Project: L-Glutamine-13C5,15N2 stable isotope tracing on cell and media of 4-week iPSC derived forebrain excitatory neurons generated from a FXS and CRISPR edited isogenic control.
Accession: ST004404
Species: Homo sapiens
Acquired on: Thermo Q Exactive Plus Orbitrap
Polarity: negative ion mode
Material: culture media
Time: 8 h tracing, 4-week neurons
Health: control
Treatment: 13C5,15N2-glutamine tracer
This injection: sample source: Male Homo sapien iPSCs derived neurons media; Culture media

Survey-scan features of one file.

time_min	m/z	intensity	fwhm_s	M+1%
9.48	135.020	8.3e6	7	-
9.48	136.023	4.7e6	7	-
9.48	210.007	3.3e6	17	6
9.48	83.024	2.0e6	10	-
9.51	133.013	4.0e7	16	-
9.51	137.027	1.1e7	10	-
9.53	134.017	9.1e6	16	-
9.53	115.002	4.8e6	16	-
9.53	179.055	4.5e6	14	7
9.56	89.023	2.1e6	105	9
9.58	96.968	3.9e7	10	-
9.58	78.958	1.5e7	7	-
9.65	78.958	9.5e6	6	-
9.68	106.040	6.7e6	10	-
9.70	96.968	2.0e7	6	-
9.80	135.029	4.7e6	19	5
9.80	566.047	3.1e6	16	47
9.80	505.989	5.7e6	20	13
9.80	565.049	4.2e6	16	-
9.97	83.024	3.0e6	23	-
9.99	106.040	1.4e7	6	-
10.01	184.985	1.4e6	22	-
10.09	106.040	1.7e7	13	-
10.09	136.051	1.8e6	12	-
10.09	121.051	1.7e6	20	-
10.13	303.084	1.5e7	17	13
10.13	401.061	3.3e6	19	11
10.14	285.073	4.6e6	16	12
10.23	136.051	1.7e6	10	-
10.33	168.980	2.9e7	17	4
10.40	106.040	3.4e7	6	-
10.40	91.029	5.6e6	7	-
10.40	107.024	2.7e6	6	-
10.40	125.035	1.5e6	6	-
10.49	137.035	1.4e6	22	-
10.52	107.035	1.5e7	16	4
10.52	109.039	9.8e6	22	6
10.52	132.056	7.4e6	23	8
10.52	145.051	7.4e6	16	8
10.52	83.024	6.7e6	12	3
10.52	131.035	5.4e6	13	-
10.52	91.029	5.0e6	16	6
10.52	148.051	4.1e6	16	-
10.52	122.035	4.0e6	16	6
10.52	134.035	3.9e6	12	5
10.52	136.051	3.5e6	16	9
10.52	157.051	3.3e6	23	-
10.52	120.056	3.2e6	22	-
10.52	118.040	3.1e6	13	8
10.52	163.062	3.0e6	13	-
10.52	92.024	3.0e6	16	4
10.52	82.028	2.9e6	23	4
10.52	130.040	2.9e6	13	7
10.52	121.051	2.9e6	20	6
10.52	171.067	2.8e6	13	9
10.52	105.045	2.7e6	16	9
10.52	133.051	2.6e6	13	-
10.52	159.067	2.5e6	14	-
10.52	150.066	2.3e6	23	-
10.52	175.062	2.3e6	16	-
10.52	124.050	2.3e6	22	-
10.52	121.040	2.2e6	20	-
10.52	123.055	2.1e6	26	-
10.52	147.067	2.0e6	19	-
10.52	108.019	2.0e6	12	-
10.52	93.008	1.9e6	14	-
10.52	95.024	1.9e6	22	-
10.52	186.078	1.9e6	16	-
10.52	162.066	1.8e6	13	10
10.52	189.078	1.7e6	16	9
10.52	110.035	1.6e6	12	-
10.52	187.062	1.5e6	13	11
10.52	149.046	1.5e6	12	-
10.52	172.062	1.5e6	13	-
10.52	160.051	1.4e6	13	-
10.52	161.046	1.3e6	12	-
10.52	173.046	1.3e6	13	-
10.52	144.056	1.3e6	20	-
10.52	202.073	1.3e6	13	-
10.52	177.077	1.3e6	13	-
10.52	119.024	1.2e6	13	-
10.54	78.958	2.2e6	32	-
10.71	611.146	2.2e6	12	-
10.71	612.146	1.5e6	12	57
10.76	96.959	1.9e6	26	-
10.78	106.040	3.3e7	4	-
10.78	83.024	9.3e6	10	-
10.78	145.051	8.4e6	16	8
10.78	91.029	5.5e6	16	-
10.78	122.035	4.7e6	10	-
10.78	136.051	4.1e6	10	-
10.78	107.024	2.8e6	16	-
10.78	108.019	2.3e6	16	-
10.78	110.035	2.1e6	16	-
10.78	82.040	2.0e6	16	-
10.78	149.046	1.8e6	16	-
10.78	125.035	1.7e6	16	-
10.78	161.046	1.5e6	16	-
10.78	111.055	1.3e6	16	-
10.85	111.008	1.9e6	13	-
10.85	186.078	1.8e6	16	8
10.90	191.019	1.9e7	39	-
10.90	192.022	5.5e6	38	-
10.90	193.026	3.8e6	35	-
10.90	196.036	3.4e6	42	-
10.90	195.033	3.3e6	32	-
10.90	194.029	3.1e6	40	-
10.90	173.008	1.4e6	19	-
10.95	106.040	2.4e7	13	-
10.95	132.056	5.7e6	6	-
10.95	131.035	5.0e6	16	6
10.95	148.051	4.4e6	16	-
10.95	134.035	3.9e6	16	-
10.95	163.062	3.3e6	16	-
10.95	122.035	3.2e6	6	-
10.95	157.051	2.9e6	14	-
10.95	133.051	2.5e6	16	6
10.95	159.067	2.4e6	16	-
10.95	90.008	2.4e6	16	-
10.95	136.051	2.3e6	6	-
10.95	175.062	2.3e6	16	-
10.95	93.008	2.2e6	16	-
10.95	147.067	2.0e6	16	-
10.95	187.062	1.4e6	16	11
10.95	172.062	1.4e6	16	-
10.95	116.024	1.4e6	16	-
10.95	202.073	1.4e6	16	-
10.95	144.056	1.3e6	16	-
10.95	177.077	1.3e6	16	-
10.95	119.024	1.3e6	16	-
10.95	146.035	1.3e6	16	-
11.07	338.989	3.0e6	22	6
11.10	136.051	2.0e6	4	-
11.12	91.029	2.8e6	13	-
11.29	91.029	2.9e6	23	-
11.29	136.051	2.0e6	23	-
11.46	96.968	2.1e6	32	-
11.58	94.979	3.7e6	131	-
11.82	106.040	3.0e7	13	-
11.82	91.029	5.0e6	10	-
11.82	122.035	4.5e6	13	-
11.96	89.023	1.8e6	139	-
12.13	153.066	1.3e6	21	-
12.15	122.035	6.1e6	34	-
12.15	134.035	5.3e6	34	7
12.15	136.051	5.0e6	20	-
12.15	123.055	2.4e6	36	7
12.15	117.020	1.5e6	11	-
12.15	164.046	1.5e6	34	-
12.15	94.003	1.5e6	23	-
12.15	166.061	1.4e6	21	-
12.22	120.056	3.7e6	34	7
12.22	105.045	3.4e6	19	-
12.22	216.089	1.3e6	34	-
12.25	106.040	3.2e7	13	-
12.25	91.029	6.4e6	24	-
12.44	110.024	1.8e6	16	-
12.46	320.063	3.0e7	14	12
12.46	302.052	1.4e7	14	11
12.46	240.051	3.2e6	14	12
12.49	106.040	2.9e7	7	-
12.61	145.097	1.7e6	22	-
12.65	106.040	2.8e7	10	-
12.65	91.029	5.1e6	29	-
12.68	93.008	2.3e6	10	-
12.82	148.051	6.0e6	23	-
12.84	106.040	4.0e7	7	-
12.99	106.040	3.7e7	11	-
12.99	91.029	6.6e6	20	-
12.99	76.987	1.3e6	7	-
12.99	117.020	1.3e6	14	-
12.99	74.023	1.2e6	118	-
13.04	173.104	3.4e6	21	7
13.11	172.957	1.6e6	204	-
13.18	106.040	4.6e7	11	5
13.18	107.035	2.2e7	16	5
13.18	109.039	1.6e7	9	5
13.18	83.024	1.3e7	9	3
13.18	145.051	1.2e7	9	7
13.18	132.056	9.3e6	17	8
13.18	131.035	8.9e6	7	6
13.18	91.029	8.1e6	17	5
13.18	122.035	8.0e6	6	5
13.18	148.051	7.5e6	9	8
13.18	136.051	6.6e6	7	7
13.18	134.035	6.4e6	9	7
13.18	92.024	5.5e6	9	-
13.18	163.062	5.1e6	17	8
13.18	118.040	4.8e6	16	6
13.18	157.051	4.6e6	16	8
13.18	107.024	4.4e6	9	-
13.18	130.040	4.4e6	14	-
13.18	82.028	4.4e6	9	-
13.18	120.056	4.3e6	17	6
13.18	90.008	4.1e6	7	-
13.18	121.051	4.1e6	14	-
13.18	171.067	3.9e6	17	9
13.18	175.062	3.9e6	16	8
13.18	105.045	3.9e6	17	-
13.18	93.008	3.7e6	7	-
